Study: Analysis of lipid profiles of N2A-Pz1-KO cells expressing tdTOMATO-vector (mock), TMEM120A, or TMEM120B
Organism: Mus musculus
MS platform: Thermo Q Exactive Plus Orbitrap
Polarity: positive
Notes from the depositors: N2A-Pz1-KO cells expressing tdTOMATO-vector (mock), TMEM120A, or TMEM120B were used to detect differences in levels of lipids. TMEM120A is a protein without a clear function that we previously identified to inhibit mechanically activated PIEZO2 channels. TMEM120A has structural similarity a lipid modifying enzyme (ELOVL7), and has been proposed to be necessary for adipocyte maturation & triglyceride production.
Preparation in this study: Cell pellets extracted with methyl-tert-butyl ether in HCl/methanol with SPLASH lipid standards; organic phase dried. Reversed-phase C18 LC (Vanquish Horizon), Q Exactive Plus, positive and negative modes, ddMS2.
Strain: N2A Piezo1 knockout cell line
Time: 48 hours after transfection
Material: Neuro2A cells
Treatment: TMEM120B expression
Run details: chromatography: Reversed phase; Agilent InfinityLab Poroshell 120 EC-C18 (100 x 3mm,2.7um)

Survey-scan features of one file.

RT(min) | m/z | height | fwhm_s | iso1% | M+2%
15.88 | 693.675 | 1.5e5 | 10 | 46 | -
15.88 | 804.706 | 1.0e5 | 13 | - | -
15.88 | 690.644 | 8.6e4 | 13 | - | -
15.89 | 684.686 | 7.2e5 | 10 | 50 | 14
15.89 | 710.701 | 3.6e5 | 11 | 50 | -
15.90 | 778.727 | 1.8e5 | 10 | - | -
15.91 | 793.710 | 5.8e5 | 11 | - | -
15.91 | 1008.834 | 2.3e5 | 19 | - | -
15.91 | 409.382 | 9.1e4 | 11 | - | -
15.91 | 923.773 | 8.4e4 | 10 | - | -
15.92 | 798.677 | 1.4e5 | 12 | - | -
15.92 | 648.701 | 8.7e4 | 11 | 51 | -
15.93 | 578.622 | 9.8e4 | 12 | - | -
15.94 | 584.597 | 6.1e5 | 9 | 46 | 11
15.94 | 754.691 | 2.6e5 | 11 | 52 | 18
15.94 | 609.582 | 1.1e5 | 11 | 38 | -
15.95 | 882.776 | 2.0e5 | 10 | - | -
15.95 | 958.790 | 1.5e5 | 15 | 67 | 27
15.95 | 922.769 | 1.3e5 | 13 | - | -
15.95 | 797.662 | 9.1e4 | 11 | - | -
15.96 | 626.607 | 6.3e5 | 10 | 43 | 10
15.96 | 587.536 | 4.9e5 | 10 | - | -
15.96 | 565.555 | 4.0e5 | 10 | 46 | -
15.96 | 610.613 | 2.7e5 | 10 | - | -
15.96 | 896.790 | 2.5e5 | 13 | 63 | -
15.96 | 828.728 | 1.2e5 | 12 | - | -
15.97 | 856.795 | 4.8e5 | 12 | - | -
15.97 | 908.790 | 2.2e5 | 10 | 52 | -
15.97 | 858.802 | 1.0e5 | 11 | - | -
15.97 | 650.717 | 8.9e4 | 12 | - | -
15.98 | 576.571 | 1.2e5 | 13 | - | -
15.99 | 631.563 | 1.2e5 | 10 | 40 | -
15.99 | 652.623 | 1.2e5 | 9 | 48 | -
16.00 | 780.707 | 4.7e5 | 11 | 55 | 12
16.00 | 588.540 | 2.3e5 | 9 | - | -
16.00 | 611.616 | 1.2e5 | 10 | - | -
16.00 | 887.766 | 9.5e4 | 10 | - | -
16.00 | 818.722 | 4.4e5 | 12 | 53 | -
16.01 | 857.799 | 2.6e5 | 12 | - | -
16.02 | 882.811 | 4.3e5 | 11 | 59 | -
16.03 | 564.571 | 1.4e5 | 13 | - | -
16.05 | 984.834 | 7.8e5 | 20 | - | -
16.05 | 840.764 | 5.7e5 | 10 | 54 | 17
16.05 | 924.858 | 1.5e5 | 10 | - | -
16.05 | 797.742 | 1.3e5 | 6 | - | -
16.05 | 1006.816 | 9.9e4 | 20 | - | -
16.06 | 1036.866 | 1.3e5 | 20 | - | -
16.06 | 538.555 | 1.0e5 | 18 | - | -
16.06 | 806.722 | 3.9e5 | 12 | 65 | -
16.06 | 838.785 | 2.8e5 | 9 | - | -
16.06 | 868.738 | 1.1e5 | 11 | 67 | -
16.07 | 985.838 | 5.2e5 | 20 | 33 | -
16.07 | 866.780 | 3.7e5 | 10 | - | -
16.07 | 925.861 | 1.0e5 | 10 | - | -
16.08 | 899.773 | 4.8e5 | 14 | - | -
16.08 | 773.662 | 3.2e5 | 11 | 59 | -
16.08 | 852.801 | 2.7e5 | 12 | 58 | 20
16.08 | 950.873 | 9.7e4 | 10 | - | -
16.08 | 575.537 | 9.7e4 | 10 | - | -
16.09 | 754.728 | 2.3e5 | 10 | 54 | -
16.09 | 863.690 | 1.9e5 | 10 | - | -
16.09 | 1032.833 | 1.3e5 | 19 | - | -
16.09 | 588.592 | 1.0e5 | 11 | 42 | -
16.09 | 553.555 | 1.0e5 | 10 | - | -
16.10 | 839.788 | 1.6e5 | 10 | 24 | -
16.10 | 771.716 | 1.0e5 | 10 | - | -
16.11 | 885.672 | 2.7e5 | 10 | 59 | 22
16.11 | 908.748 | 1.8e5 | 10 | 69 | 29
16.11 | 833.741 | 1.2e5 | 13 | - | -
16.11 | 896.712 | 1.0e5 | 10 | 76 | -
16.11 | 903.725 | 9.2e4 | 11 | - | -
16.12 | 780.743 | 4.1e5 | 11 | 59 | 15
16.12 | 596.597 | 2.7e5 | 12 | - | -
16.12 | 867.783 | 2.0e5 | 10 | - | -
16.12 | 900.776 | 1.6e5 | 13 | - | -
16.12 | 895.756 | 9.9e4 | 12 | - | -
16.13 | 898.769 | 7.6e5 | 14 | - | -
16.13 | 864.800 | 3.6e5 | 11 | 62 | -
16.13 | 844.738 | 2.3e5 | 13 | 53 | -
16.13 | 762.603 | 1.3e5 | 13 | 60 | -
16.13 | 864.693 | 1.3e5 | 10 | - | -
16.13 | 964.810 | 9.6e4 | 10 | 69 | -
16.13 | 688.587 | 8.3e5 | 13 | 46 | 11
16.13 | 799.677 | 5.7e5 | 10 | 53 | -
16.13 | 924.785 | 4.9e5 | 13 | 59 | -
16.13 | 878.816 | 3.4e5 | 13 | 60 | -
16.14 | 894.753 | 1.6e5 | 10 | - | -
16.14 | 695.690 | 1.2e5 | 12 | 51 | -
16.14 | 597.600 | 1.1e5 | 13 | - | -
16.15 | 454.498 | 2.3e5 | 8 | - | -
16.15 | 823.757 | 2.0e5 | 11 | - | -
16.15 | 1055.899 | 1.0e5 | 11 | 76 | 44
16.16 | 694.612 | 4.5e5 | 10 | 49 | -
16.16 | 950.799 | 2.7e5 | 15 | 62 | -
16.16 | 806.758 | 1.7e5 | 13 | - | -
16.17 | 552.571 | 2.1e5 | 11 | 46 | -
16.17 | 890.816 | 1.9e5 | 12 | - | -
16.18 | 1037.869 | 9.8e4 | 18 | - | -
16.19 | 712.717 | 2.0e5 | 11 | - | -
16.19 | 832.738 | 1.8e5 | 16 | - | -
16.19 | 578.587 | 3.0e5 | 11 | 46 | -
16.19 | 904.832 | 1.8e5 | 14 | 60 | -
16.19 | 920.769 | 1.2e5 | 10 | 57 | -
16.19 | 535.544 | 1.1e5 | 13 | - | -
16.20 | 825.693 | 3.4e5 | 11 | 58 | 18
16.21 | 738.602 | 6.2e5 | 11 | 49 | 14
16.22 | 849.773 | 1.4e5 | 11 | - | -
16.22 | 891.819 | 1.2e5 | 11 | - | -
16.23 | 782.722 | 6.1e5 | 11 | 52 | 16
16.23 | 726.696 | 4.6e5 | 10 | - | -
16.23 | 870.754 | 2.6e5 | 11 | 67 | -
16.23 | 713.720 | 1.1e5 | 10 | - | -
16.24 | 884.826 | 6.6e5 | 10 | - | -
16.24 | 856.759 | 4.9e5 | 15 | 67 | -
16.24 | 409.382 | 3.4e5 | 11 | 34 | -
16.24 | 682.649 | 2.0e5 | 16 | 49 | -
16.24 | 926.830 | 1.1e5 | 13 | - | -
16.24 | 604.602 | 9.2e4 | 10 | 47 | -
16.26 | 714.602 | 6.4e5 | 11 | 51 | -
16.26 | 924.821 | 5.7e5 | 13 | 60 | -
16.26 | 587.607 | 2.3e5 | 9 | - | -
16.26 | 727.700 | 2.3e5 | 11 | - | -
16.26 | 897.772 | 1.9e5 | 17 | - | -
16.26 | 606.654 | 1.7e5 | 11 | - | -
16.26 | 889.782 | 1.5e5 | 10 | - | -
16.26 | 566.587 | 9.4e4 | 11 | - | -
16.27 | 885.830 | 4.1e5 | 11 | 30 | 9
16.27 | 708.664 | 1.9e5 | 11 | 66 | 19
16.27 | 874.784 | 1.0e5 | 8 | - | -
16.27 | 986.819 | 9.4e4 | 17 | - | -
16.27 | 311.330 | 9.2e4 | 10 | - | -
16.28 | 882.774 | 1.9e5 | 16 | 62 | -
16.28 | 851.709 | 1.5e5 | 11 | 53 | -
16.28 | 936.822 | 1.4e5 | 11 | - | -
16.29 | 752.712 | 5.2e5 | 10 | 50 | 11
16.29 | 890.785 | 9.7e4 | 9 | - | -
16.30 | 615.567 | 2.9e5 | 8 | - | -
16.30 | 702.602 | 2.0e5 | 12 | 53 | -
16.30 | 593.586 | 1.8e5 | 11 | - | -
16.30 | 1156.116 | 8.9e4 | 7 | 91 | -
16.31 | 638.644 | 1.7e5 | 8 | 54 | -
16.32 | 910.842 | 6.1e5 | 11 | 69 | 22
16.32 | 915.797 | 1.3e5 | 9 | - | -
16.32 | 768.664 | 7.9e5 | 8 | 56 | 17
16.32 | 896.769 | 3.2e5 | 18 | - | -
16.33 | 690.603 | 1.6e5 | 9 | 45 | -
16.33 | 616.571 | 1.4e5 | 7 | - | -
16.34 | 936.857 | 1.9e5 | 12 | - | -
16.35 | 778.727 | 1.9e5 | 10 | 52 | -
16.35 | 869.798 | 1.2e5 | 9 | - | -
16.35 | 592.602 | 1.1e5 | 9 | - | -
16.36 | 872.769 | 5.9e5 | 17 | - | -
16.38 | 868.795 | 1.9e5 | 10 | - | -
16.38 | 386.349 | 1.2e5 | 11 | - | -
16.38 | 801.693 | 5.1e5 | 11 | 49 | 17
16.38 | 881.835 | 3.4e5 | 10 | 31 | -
16.38 | 367.335 | 3.0e5 | 12 | 34 | -
16.38 | 860.768 | 2.6e5 | 14 | - | -
16.38 | 1013.869 | 1.4e5 | 23 | 35 | -
16.38 | 937.861 | 1.2e5 | 11 | - | -
16.38 | 870.823 | 8.8e4 | 11 | - | -
16.39 | 894.811 | 1.4e5 | 10 | 61 | -
16.40 | 866.816 | 4.2e5 | 12 | 71 | 22
16.40 | 927.804 | 4.2e5 | 13 | 32 | 12
16.40 | 873.772 | 3.2e5 | 18 | - | -
16.40 | 915.897 | 3.0e5 | 10 | 26 | -
16.40 | 557.456 | 1.2e5 | 11 | - | -
16.40 | 810.780 | 1.1e5 | 8 | - | -
16.41 | 880.831 | 4.8e5 | 11 | - | -
16.41 | 922.784 | 3.6e5 | 11 | 71 | -
16.41 | 885.859 | 1.9e5 | 10 | 74 | -
16.41 | 843.812 | 1.8e5 | 12 | 53 | -
16.41 | 833.745 | 1.2e5 | 9 | - | -
16.41 | 523.471 | 1.1e5 | 11 | 44 | -
16.41 | 912.883 | 9.0e4 | 10 | - | -
16.42 | 570.546 | 1.5e5 | 9 | 44 | -
16.42 | 856.822 | 1.1e5 | 11 | - | -
16.43 | 892.831 | 7.0e5 | 11 | 58 | 19
16.43 | 926.800 | 6.2e5 | 13 | - | -
16.43 | 808.775 | 4.9e5 | 16 | 61 | -
16.43 | 861.772 | 1.6e5 | 12 | - | -
16.44 | 914.894 | 8.0e5 | 11 | - | -
16.44 | 385.346 | 3.6e5 | 12 | - | -
16.44 | 871.844 | 1.5e5 | 9 | - | -
16.45 | 828.712 | 4.6e5 | 12 | - | -
16.45 | 907.850 | 4.5e5 | 12 | 34 | -
16.45 | 1038.881 | 2.6e5 | 20 | 68 | -
16.45 | 794.743 | 1.2e5 | 12 | - | -
16.45 | 978.831 | 9.6e4 | 16 | - | -
16.45 | 886.783 | 9.5e4 | 11 | - | -
16.45 | 952.816 | 3.2e5 | 14 | 73 | -
16.45 | 835.792 | 1.6e5 | 16 | - | -
16.46 | 898.869 | 1.1e5 | 10 | - | -
16.47 | 827.709 | 8.2e5 | 12 | - | -
16.47 | 906.847 | 7.1e5 | 11 | - | -
16.47 | 598.612 | 5.0e5 | 11 | 46 | 12
16.47 | 919.850 | 2.9e5 | 12 | - | -
16.47 | 539.445 | 9.2e4 | 12 | - | -
16.48 | 744.649 | 1.7e5 | 16 | - | -
16.49 | 932.862 | 4.1e5 | 12 | - | -
16.49 | 722.656 | 3.4e5 | 14 | - | -
16.49 | 834.788 | 2.4e5 | 17 | - | -
16.49 | 948.800 | 2.1e5 | 12 | - | -
16.49 | 793.740 | 2.1e5 | 14 | - | -
16.50 | 918.847 | 5.1e5 | 11 | - | -
16.50 | 899.788 | 4.0e5 | 12 | - | -
16.50 | 751.693 | 3.9e5 | 16 | - | -
16.51 | 877.804 | 3.3e5 | 12 | - | -
16.51 | 721.573 | 1.7e5 | 16 | 56 | -
16.51 | 722.643 | 8.7e4 | 8 | - | -
16.51 | 728.617 | 3.4e5 | 16 | 56 | -
16.51 | 949.803 | 1.5e5 | 10 | - | -
16.52 | 853.724 | 7.1e5 | 13 | 62 | -
16.52 | 933.866 | 2.8e5 | 12 | 40 | -
16.52 | 745.652 | 9.8e4 | 14 | - | -
16.53 | 898.785 | 6.9e5 | 12 | - | -
16.53 | 752.696 | 1.7e5 | 16 | 34 | -
16.54 | 854.758 | 1.9e5 | 10 | 64 | -
16.54 | 580.602 | 1.0e5 | 11 | - | -
16.54 | 959.881 | 8.6e4 | 13 | - | -
16.55 | 953.856 | 2.8e5 | 15 | - | -
16.55 | 606.618 | 1.4e5 | 11 | 57 | -
16.56 | 810.753 | 7.2e5 | 12 | 52 | 18
16.56 | 912.857 | 4.8e5 | 11 | 67 | 19
16.56 | 838.821 | 2.2e5 | 11 | 62 | 23
16.56 | 889.745 | 1.4e5 | 13 | - | -
16.56 | 481.461 | 1.1e5 | 11 | - | -
16.56 | 783.762 | 9.8e4 | 11 | 41 | -
16.57 | 910.805 | 3.5e5 | 16 | - | -
16.57 | 824.804 | 2.9e5 | 10 | 57 | -
16.57 | 759.682 | 2.8e5 | 10 | 57 | -
16.57 | 738.704 | 1.0e5 | 10 | - | -
16.59 | 924.800 | 4.5e5 | 16 | 70 | -
16.59 | 911.809 | 2.5e5 | 13 | - | -
16.59 | 737.700 | 2.1e5 | 10 | - | -
16.59 | 630.617 | 1.7e5 | 12 | 56 | -
16.59 | 917.813 | 1.0e5 | 12 | 64 | -
16.59 | 954.863 | 9.2e4 | 16 | - | -
16.60 | 952.852 | 4.3e5 | 15 | - | -
16.60 | 509.492 | 4.2e5 | 12 | 40 | -
16.60 | 958.878 | 1.4e5 | 12 | - | -
16.60 | 944.862 | 1.3e5 | 13 | 70 | -
16.60 | 880.774 | 1.3e5 | 10 | 72 | -
16.61 | 938.873 | 3.9e5 | 11 | 70 | -
16.61 | 864.836 | 2.1e5 | 13 | - | -
16.61 | 786.700 | 1.9e5 | 12 | - | -
16.61 | 943.828 | 9.0e4 | 11 | 74 | -
16.62 | 879.740 | 3.1e5 | 13 | 68 | -
16.62 | 763.716 | 1.4e5 | 11 | 66 | -
16.62 | 830.759 | 1.1e5 | 9 | 59 | -
16.63 | 850.819 | 2.6e5 | 9 | 59 | 16
16.63 | 535.508 | 1.8e5 | 12 | - | -
16.63 | 841.724 | 9.8e4 | 10 | 68 | -
16.64 | 837.772 | 6.4e5 | 12 | 28 | -
16.64 | 785.698 | 3.7e5 | 10 | - | -
16.64 | 964.852 | 1.3e5 | 11 | 72 | -
16.66 | 865.839 | 1.3e5 | 13 | 33 | -
16.66 | 905.755 | 1.1e5 | 14 | 75 | -
16.67 | 595.602 | 6.7e5 | 9 | 45 | 10
16.67 | 640.659 | 3.7e5 | 9 | 49 | 11
16.67 | 955.834 | 1.7e5 | 16 | - | -
16.67 | 857.777 | 1.5e5 | 11 | - | -
16.67 | 964.889 | 9.8e4 | 10 | 73 | -
16.68 | 638.643 | 1.8e5 | 10 | 43 | -
16.70 | 690.608 | 1.6e5 | 9 | - | -
16.70 | 811.714 | 1.3e5 | 11 | 64 | -
16.70 | 769.746 | 8.7e4 | 9 | - | -
16.70 | 856.774 | 2.2e5 | 11 | - | -
16.71 | 829.724 | 7.4e5 | 10 | 59 | 17
16.71 | 954.831 | 2.5e5 | 17 | - | -
16.71 | 693.557 | 1.3e5 | 9 | 47 | -
16.71 | 980.847 | 1.1e5 | 16 | - | -
16.74 | 689.605 | 5.5e5 | 10 | - | -
16.74 | 888.800 | 3.6e5 | 13 | 74 | -
16.74 | 981.850 | 8.9e4 | 12 | - | -
16.75 | 894.847 | 5.9e5 | 10 | 52 | 19
16.75 | 908.863 | 5.1e5 | 10 | 61 | 24
16.75 | 950.816 | 2.6e5 | 18 | - | -
16.76 | 832.774 | 3.1e5 | 16 | 62 | -
16.76 | 768.743 | 1.7e5 | 9 | - | -
16.76 | 858.749 | 8.5e4 | 10 | - | -
16.77 | 794.758 | 2.3e5 | 12 | 58 | -
16.77 | 951.819 | 1.8e5 | 17 | - | -
16.77 | 914.814 | 1.1e5 | 12 | - | -
16.77 | 551.503 | 9.8e4 | 12 | - | -
16.78 | 854.800 | 9.2e4 | 13 | - | -
16.80 | 879.814 | 6.4e5 | 15 | - | -
16.80 | 857.746 | 2.8e5 | 11 | - | -
16.80 | 639.589 | 8.9e4 | 13 | - | -
16.82 | 853.793 | 6.6e5 | 11 | - | -
16.82 | 577.518 | 1.2e5 | 11 | - | -
16.83 | 960.894 | 6.0e5 | 12 | 70 | 26
16.83 | 946.878 | 6.5e5 | 11 | 73 | -
16.84 | 638.586 | 1.5e5 | 13 | - | -
16.85 | 926.815 | 5.8e5 | 15 | 69 | -
16.85 | 905.834 | 5.7e5 | 12 | - | -
16.85 | 669.557 | 1.3e5 | 11 | 54 | -
16.85 | 820.773 | 1.3e5 | 16 | 74 | -
16.86 | 719.572 | 2.1e5 | 10 | 45 | -
16.86 | 632.633 | 8.6e4 | 11 | 51 | -
16.87 | 948.885 | 1.6e5 | 12 | - | -
16.89 | 953.834 | 1.9e5 | 14 | - | -
16.89 | 626.644 | 9.1e4 | 18 | - | -
16.89 | 838.784 | 5.1e5 | 13 | 58 | -
16.89 | 882.789 | 4.9e5 | 11 | - | -
16.89 | 972.893 | 2.2e5 | 12 | 66 | -
16.90 | 907.771 | 4.5e5 | 14 | 67 | 26
16.90 | 986.909 | 2.1e5 | 13 | 72 | -
16.90 | 940.888 | 2.0e5 | 10 | - | -
16.90 | 914.828 | 1.6e5 | 11 | - | -
16.90 | 917.777 | 1.1e5 | 17 | 54 | -
16.90 | 837.730 | 8.8e4 | 11 | - | -
16.92 | 787.713 | 8.1e5 | 11 | 61 | 18
16.92 | 852.836 | 7.8e5 | 11 | 62 | 19
16.92 | 931.850 | 2.4e5 | 12 | - | -
16.93 | 866.852 | 6.9e5 | 11 | 68 | 21
16.93 | 941.891 | 1.4e5 | 11 | 42 | -
16.94 | 765.732 | 6.5e5 | 10 | 53 | 16
16.94 | 908.805 | 6.0e5 | 10 | 76 | -
16.94 | 883.792 | 3.0e5 | 11 | - | -
16.94 | 952.831 | 2.5e5 | 13 | - | -
16.94 | 866.806 | 1.5e5 | 10 | - | -
16.94 | 980.883 | 1.3e5 | 14 | 66 | -
16.94 | 966.904 | 1.2e5 | 12 | 84 | 23
16.94 | 742.648 | 1.0e5 | 10 | - | -
16.94 | 521.439 | 9.3e4 | 21 | - | -
16.94 | 846.789 | 9.3e4 | 13 | - | -
16.94 | 869.755 | 9.0e4 | 9 | - | -
16.95 | 938.836 | 2.6e5 | 16 | 59 | -
16.95 | 894.874 | 1.9e5 | 11 | - | -
16.95 | 523.471 | 1.8e5 | 10 | - | -
16.96 | 880.858 | 1.7e5 | 10 | - | -
16.96 | 549.487 | 1.2e5 | 10 | - | -
16.96 | 510.495 | 3.7e5 | 11 | - | -
16.96 | 652.601 | 8.6e4 | 10 | - | -
16.97 | 859.793 | 2.1e5 | 13 | - | -
16.98 | 791.747 | 5.8e5 | 11 | - | -
16.98 | 510.560 | 1.4e5 | 10 | - | -
16.99 | 892.867 | 8.1e5 | 11 | 68 | -
16.99 | 837.809 | 4.2e5 | 11 | 35 | -
17.01 | 890.815 | 8.1e5 | 12 | 68 | -
17.01 | 718.649 | 5.9e5 | 10 | 51 | 14
17.01 | 563.539 | 5.6e5 | 12 | 40 | -
17.01 | 535.508 | 4.4e5 | 12 | 41 | -
17.01 | 792.751 | 2.9e5 | 12 | 32 | -
17.02 | 884.805 | 7.1e5 | 11 | - | -
17.02 | 858.789 | 3.6e5 | 12 | - | -
17.02 | 614.586 | 1.6e5 | 10 | 45 | -
17.02 | 982.862 | 1.4e5 | 16 | - | -
17.02 | 619.541 | 3.2e5 | 10 | 38 | -
17.02 | 863.824 | 2.6e5 | 12 | - | -
17.02 | 919.886 | 2.1e5 | 13 | - | -
17.02 | 673.591 | 1.5e5 | 8 | 56 | -
17.02 | 934.820 | 1.3e5 | 10 | 66 | -
17.02 | 409.237 | 1.0e5 | 149 | - | -
17.03 | 904.866 | 4.2e5 | 10 | 55 | 22
17.03 | 840.748 | 3.5e5 | 11 | 35 | -
17.03 | 889.761 | 1.1e5 | 9 | 59 | -
17.04 | 668.634 | 2.5e5 | 7 | 58 | -
17.04 | 933.786 | 9.5e4 | 13 | 65 | -
17.06 | 839.745 | 6.1e5 | 12 | - | -
17.06 | 885.808 | 4.7e5 | 10 | - | -
17.06 | 918.883 | 3.5e5 | 13 | - | -
17.06 | 716.633 | 3.2e5 | 12 | 54 | -
17.06 | 817.762 | 2.0e5 | 10 | 65 | 16
17.06 | 500.371 | 1.7e5 | 451 | - | -
17.06 | 589.554 | 1.4e5 | 11 | 36 | -
17.07 | 916.831 | 3.7e5 | 15 | - | -
17.08 | 929.834 | 6.1e5 | 17 | - | -
17.08 | 911.824 | 3.8e5 | 23 | - | -
17.08 | 796.774 | 3.9e5 | 11 | - | -
17.08 | 647.564 | 1.1e5 | 11 | - | -
17.08 | 372.361 | 1.0e5 | 11 | - | -
17.09 | 857.755 | 5.1e5 | 11 | 64 | -
17.10 | 923.881 | 2.6e5 | 10 | - | -
17.10 | 917.834 | 2.3e5 | 13 | - | -
17.11 | 983.865 | 9.0e4 | 17 | - | -
17.12 | 936.894 | 4.0e5 | 9 | 65 | 25
17.12 | 797.777 | 2.2e5 | 10 | - | -
17.12 | 866.764 | 8.7e4 | 15 | - | -
17.14 | 832.858 | 1.4e5 | 11 | 59 | -
17.14 | 924.884 | 1.0e5 | 9 | - | -
17.14 | 944.899 | 8.5e4 | 12 | 55 | -
17.15 | 948.894 | 6.6e5 | 11 | 67 | 25
17.15 | 962.909 | 5.9e5 | 11 | 69 | 28
17.15 | 922.878 | 3.9e5 | 11 | - | -
17.15 | 434.311 | 1.1e5 | 399 | - | -
17.15 | 827.745 | 8.7e4 | 12 | - | -
17.15 | 861.808 | 7.0e5 | 15 | - | -
17.15 | 865.760 | 1.4e5 | 15 | - | -
17.16 | 822.790 | 7.3e5 | 11 | 60 | -
17.16 | 694.649 | 4.2e5 | 10 | 52 | -
17.16 | 678.617 | 1.1e5 | 12 | - | -
17.17 | 907.846 | 5.2e5 | 14 | 29 | -
17.17 | 859.762 | 9.8e4 | 11 | - | -
17.18 | 367.335 | 5.0e5 | 11 | 26 | -
17.19 | 990.931 | 1.2e5 | 10 | - | -
17.20 | 933.866 | 4.0e5 | 11 | - | -
17.20 | 911.793 | 2.2e5 | 10 | - | -
17.20 | 942.845 | 9.2e4 | 11 | 78 | -
